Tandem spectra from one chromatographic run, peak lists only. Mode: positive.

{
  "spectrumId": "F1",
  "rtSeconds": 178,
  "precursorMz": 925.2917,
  "mass": [136.0592,156.0724,186.0740,278.0277,313.0293,327.0432,347.1324,451.1344,605.6808,682.4901,703.3625,864.8890,922.0156,923.0175],
  "I": [11,12,10,10,9,9,9,10,9,10,10,10,100,31]
}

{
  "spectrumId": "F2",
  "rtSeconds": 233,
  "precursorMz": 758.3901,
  "mass": [86.0924,130.0518,159.0768,203.0628,213.0849,298.1697,316.1498,326.1694,327.1726,443.2513,444.2531,556.3318,610.2536,641.3165],
  "I": [10,11,11,17,16,17,26,29,11,100,24,15,11,12]
}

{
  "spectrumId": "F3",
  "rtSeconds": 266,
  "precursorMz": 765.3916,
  "mass": [115.0355,132.0797,134.0242,147.1034,211.1085,226.1518,302.1501,303.1544,335.1455,365.2060,388.9542,464.2568,555.2900,646.8959],
  "I": [13,15,13,16,15,23,100,30,17,21,14,15,15,14]
}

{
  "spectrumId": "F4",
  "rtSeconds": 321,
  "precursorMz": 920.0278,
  "mass": [122.0538,164.0289,209.0195,225.9998,303.1621,388.2760,404.8055,588.6647,650.8804,654.5319,716.6837,742.7475,808.5694,885.9026],
  "I": [75,95,88,94,84,89,97,88,81,77,81,78,100,77]
}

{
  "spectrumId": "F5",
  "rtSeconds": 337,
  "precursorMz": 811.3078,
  "mass": [311.2138,326.0125,328.1408,332.1935,359.1758,409.1577,415.8832,425.1379,426.1363,429.1460,439.1110,465.1839,490.5194,671.1908],
  "I": [14,13,13,14,14,22,15,100,52,13,15,12,18,13]
}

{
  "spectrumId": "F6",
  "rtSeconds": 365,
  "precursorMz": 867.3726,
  "mass": [453.1678,454.1707,455.1696,456.1709],
  "I": [100,27,10,3]
}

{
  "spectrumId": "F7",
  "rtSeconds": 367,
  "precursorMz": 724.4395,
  "mass": [119.0808,279.1755,284.1932,284.9377,310.0852,312.7478,313.3182,356.3179,437.1943,438.1961,455.6588,573.1037,597.1883,599.2643],
  "I": [7,12,8,8,7,10,24,8,100,29,8,7,7,7]
}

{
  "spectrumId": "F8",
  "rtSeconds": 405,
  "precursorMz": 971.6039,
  "mass": [104.1048,146.9779,184.0692,457.4046,458.4128,459.2509,478.3301,479.3262,496.3424,509.2693,518.3236,519.3220,519.6255,520.3246],
  "I": [16,8,14,8,8,19,9,8,59,8,100,40,8,12]
}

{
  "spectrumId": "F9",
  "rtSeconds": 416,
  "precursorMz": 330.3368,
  "mass": [95.0817,101.0159,102.0876,106.0808,118.0810,130.0249,154.9374,158.0733,164.1209,268.3004,286.3107,302.1978,312.3228,330.3348],
  "I": [11,10,24,13,12,14,12,11,14,13,18,13,25,100]
}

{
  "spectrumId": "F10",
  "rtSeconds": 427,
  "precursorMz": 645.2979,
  "mass": [106.0622,120.9648,129.0993,153.0870,188.0989,237.1096,264.2680,286.9920,304.9970,341.3073,465.2349,466.2372,467.2408,645.2944],
  "I": [13,12,14,15,20,14,11,64,14,22,100,31,12,33]
}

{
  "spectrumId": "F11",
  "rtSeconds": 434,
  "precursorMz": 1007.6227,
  "mass": [104.1064,150.9741,303.2868,341.3031,342.3078,464.3178,466.1831,482.3237,482.3848,483.3300,484.3342,508.3189,526.2832,527.2854],
  "I": [8,7,7,100,27,13,9,69,9,22,7,9,35,11]
}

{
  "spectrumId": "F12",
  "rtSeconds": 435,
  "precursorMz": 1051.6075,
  "mass": [184.0708,341.3033,373.2763,421.2695,508.3051,524.3816,525.3651,526.3112,527.3182,529.2986,546.3469,570.2817,570.3750,618.2637],
  "I": [19,48,13,21,21,19,15,100,22,13,16,22,14,14]
}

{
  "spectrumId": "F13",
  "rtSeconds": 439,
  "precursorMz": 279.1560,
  "mass": [84.0780,118.9164,121.0272,122.0291,133.0318,136.9273,140.9936,149.0223,149.9525,154.9354,155.0858,172.0765,204.0896,223.0750],
  "I": [10,11,16,11,12,23,12,100,13,20,12,12,10,11]
}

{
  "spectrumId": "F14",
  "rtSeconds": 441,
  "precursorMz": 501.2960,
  "mass": [119.0832,120.9641,145.9970,164.0062,176.9919,184.0757,195.0021,341.3033,364.9715,381.2964,443.2531,461.2639,462.2665,477.2268],
  "I": [2,6,3,4,3,3,3,15,2,3,13,100,15,4]
}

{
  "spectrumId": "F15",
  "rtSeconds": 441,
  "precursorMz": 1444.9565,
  "mass": [320.1244,341.3058,417.3967,464.3116,465.3099,478.7437,482.3243,483.3263,484.3302,504.3033,512.1957,963.6389,964.6423,965.6428],
  "I": [3,3,2,5,6,3,100,22,7,2,3,37,19,4]
}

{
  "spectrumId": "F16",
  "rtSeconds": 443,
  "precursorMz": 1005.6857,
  "mass": [104.1036,106.0664,184.0740,308.9666,482.3201,504.3071,506.3541,523.3984,524.3712,525.3752,526.2887,526.3812,527.2944,546.3467],
  "I": [4,2,8,2,4,4,2,2,100,34,11,7,3,6]
}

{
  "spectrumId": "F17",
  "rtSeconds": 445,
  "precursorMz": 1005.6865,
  "mass": [87.0958,104.1054,184.0700,196.2200,261.0977,309.8826,449.2450,482.3195,506.3522,524.3701,525.3743,526.3771,546.3535,547.3605],
  "I": [3,4,6,2,2,2,3,5,3,100,32,3,13,3]
}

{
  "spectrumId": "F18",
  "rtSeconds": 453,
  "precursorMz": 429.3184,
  "mass": [68.8794,98.9801,136.0593,168.0776,171.0791,182.1120,190.0843,240.2729,244.1369,276.2376,305.1280,340.7696,425.3945,429.3194],
  "I": [12,15,12,12,19,13,14,13,14,16,15,14,12,100]
}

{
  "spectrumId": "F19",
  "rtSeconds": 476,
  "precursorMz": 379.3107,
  "mass": [107.0454,159.0020,172.9487,182.0808,183.0040,186.1368,195.0924,196.1007,207.1504,215.1076,217.1065,228.0911,329.8648,379.3124],
  "I": [10,10,12,26,10,12,15,11,13,10,12,11,11,100]
}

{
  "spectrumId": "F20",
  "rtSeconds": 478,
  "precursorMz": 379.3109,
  "mass": [97.0986,98.9823,137.1166,182.0819,184.1001,196.0923,202.1053,209.1091,209.1292,223.1265,262.2558,287.2281,377.3520,379.3113],
  "I": [8,8,10,31,9,10,9,8,9,8,8,9,8,100]
}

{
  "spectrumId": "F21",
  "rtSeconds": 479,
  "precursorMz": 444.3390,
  "mass": [101.0159,125.0014,165.0569,166.0724,177.0457,182.9986,184.0697,215.1513,217.2002,226.9007,264.0842,268.7239,361.1229,444.3381],
  "I": [23,30,32,29,31,31,52,28,31,33,29,21,25,100]
}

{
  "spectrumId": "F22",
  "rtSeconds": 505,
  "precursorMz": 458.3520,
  "mass": [98.0903,124.9992,130.0612,133.0802,141.0622,176.1449,238.1304,382.3381,382.3653,383.3573,392.3336,438.3485,439.3367,458.3545],
  "I": [51,49,46,50,51,63,46,64,52,76,80,58,64,100]
}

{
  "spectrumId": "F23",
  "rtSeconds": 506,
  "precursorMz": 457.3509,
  "mass": [91.0508,95.0818,113.9998,144.1293,153.0431,170.0563,175.1150,182.0910,257.0574,274.1608,353.2663,379.3244,382.3470,457.3509],
  "I": [14,12,16,17,17,15,16,20,14,13,15,14,38,100]
}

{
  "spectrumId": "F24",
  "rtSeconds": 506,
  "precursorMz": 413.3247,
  "mass": [102.0757,107.0804,128.0290,135.0021,139.0744,162.9568,163.0101,166.1546,184.0742,193.9993,195.1195,296.2530,309.1770,413.3217],
  "I": [14,14,14,13,14,12,13,14,30,12,12,12,13,100]
}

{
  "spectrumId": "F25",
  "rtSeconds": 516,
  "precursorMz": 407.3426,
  "mass": [56.9722,176.1078,184.0714,184.1323,195.1191,230.1460,251.0559,264.2672,264.3037,265.2870,297.2626,319.2751,373.2120,407.3415],
  "I": [5,5,7,5,9,4,4,8,4,6,4,4,4,100]
}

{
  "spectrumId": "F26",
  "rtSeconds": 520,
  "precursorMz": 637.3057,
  "mass": [184.0712,185.9932,264.2731,295.1090,337.0240,393.0884,395.0937,525.1854,526.1882,581.2437,582.2452,583.2432,634.5847,637.3039],
  "I": [11,13,25,14,36,66,24,35,19,100,36,13,19,20]
}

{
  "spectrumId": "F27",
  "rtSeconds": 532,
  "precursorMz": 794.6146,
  "mass": [164.0065,164.1042,184.0719,206.1452,221.1763,236.1621,250.1781,251.1778,266.1745,406.2927,408.3055,496.3944,751.5193,794.6057],
  "I": [26,20,86,27,37,31,100,21,40,29,26,15,16,24]
}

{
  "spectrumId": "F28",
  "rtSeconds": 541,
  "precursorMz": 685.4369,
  "mass": [82.9409,184.0738,217.0891,228.1784,269.1056,318.1774,327.2267,413.2252,497.2760,553.3388,607.4321,617.5091,632.2986,685.4344],
  "I": [18,25,19,20,16,23,17,18,18,18,30,17,17,100]
}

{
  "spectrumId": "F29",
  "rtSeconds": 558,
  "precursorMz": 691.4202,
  "mass": [118.0939,140.1169,151.1428,184.0697,231.0667,316.1288,322.1693,389.2094,549.3436,549.4845,583.4779,689.4414,689.4909,691.4272],
  "I": [18,18,15,100,15,21,15,21,16,25,18,19,25,38]
}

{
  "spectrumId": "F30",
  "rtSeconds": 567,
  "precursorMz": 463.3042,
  "mass": [101.0939,113.0551,127.0658,139.0396,153.0504,181.0437,196.0507,201.0815,208.0413,314.7136,351.1754,415.2560,434.0365,463.3015],
  "I": [14,10,13,10,22,9,10,9,10,8,29,8,10,100]
}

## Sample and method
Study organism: Homo sapiens
MS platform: maXis
Preparation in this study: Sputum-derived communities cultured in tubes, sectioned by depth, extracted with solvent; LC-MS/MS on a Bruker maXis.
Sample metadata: treatment: untreated; material: sputum culture section
Study: 3D WinCF Tubes
MassIVE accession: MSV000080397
